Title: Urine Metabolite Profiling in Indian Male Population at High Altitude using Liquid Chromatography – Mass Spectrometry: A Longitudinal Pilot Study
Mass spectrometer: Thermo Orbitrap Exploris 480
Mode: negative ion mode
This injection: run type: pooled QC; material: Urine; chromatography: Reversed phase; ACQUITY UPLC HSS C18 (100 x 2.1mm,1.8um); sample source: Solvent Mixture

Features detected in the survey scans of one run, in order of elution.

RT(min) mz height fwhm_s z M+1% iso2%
7.63 703.3525 1.8e6 5 - - -
7.63 757.3625 1.6e6 4 - - -
7.65 463.2531 1.1e7 11 1 23 -
7.65 183.1384 9.5e6 5 - - -
7.65 427.1778 7.1e6 6 1 22 -
7.65 779.3472 6.1e6 5 1 42 -
7.65 821.3933 5.9e6 4 - - -
7.65 781.3634 4.1e6 4 - - -
7.65 323.1965 2.8e6 5 - - -
7.65 377.2165 2.5e6 14 - - -
7.65 209.1175 2.1e6 13 - - -
7.65 727.3522 1.9e6 6 - - -
7.65 505.2637 1.6e6 4 - - -
7.67 425.1801 1.1e7 7 - - -
7.67 285.1697 9.6e6 9 1 16 -
7.67 311.1965 8.5e6 4 - - -
7.67 448.3052 7.9e6 4 - - -
7.67 234.1127 6.9e6 4 - - -
7.67 343.1385 6.4e6 5 - - -
7.67 755.3833 5.0e6 5 1 26 -
7.67 355.2477 4.7e6 5 - - -
7.67 439.1958 4.4e6 5 - - -
7.67 767.3834 4.3e6 5 - - -
7.67 702.2313 4.3e6 4 - - -
7.67 236.1283 3.1e6 3 - - -
7.67 743.3835 1.8e6 9 - - -
7.67 187.0063 1.8e6 6 - - -
7.67 207.1382 1.6e6 11 - - -
7.67 129.0190 1.6e6 172 - - -
7.68 445.2062 1.1e7 13 1 24 -
7.68 391.1748 7.0e6 5 1 24 -
7.68 257.1749 6.4e6 5 - - -
7.68 319.1751 5.0e6 5 - - -
7.68 349.2007 4.9e6 6 - - -
7.68 334.1941 3.0e6 13 - - -
7.68 272.1316 2.8e6 4 - - -
7.70 827.4409 1.0e7 5 - - -
7.70 823.4098 9.6e6 4 1 54 20
7.70 302.1420 7.1e6 6 1 20 -
7.70 347.1698 6.8e6 5 1 16 -
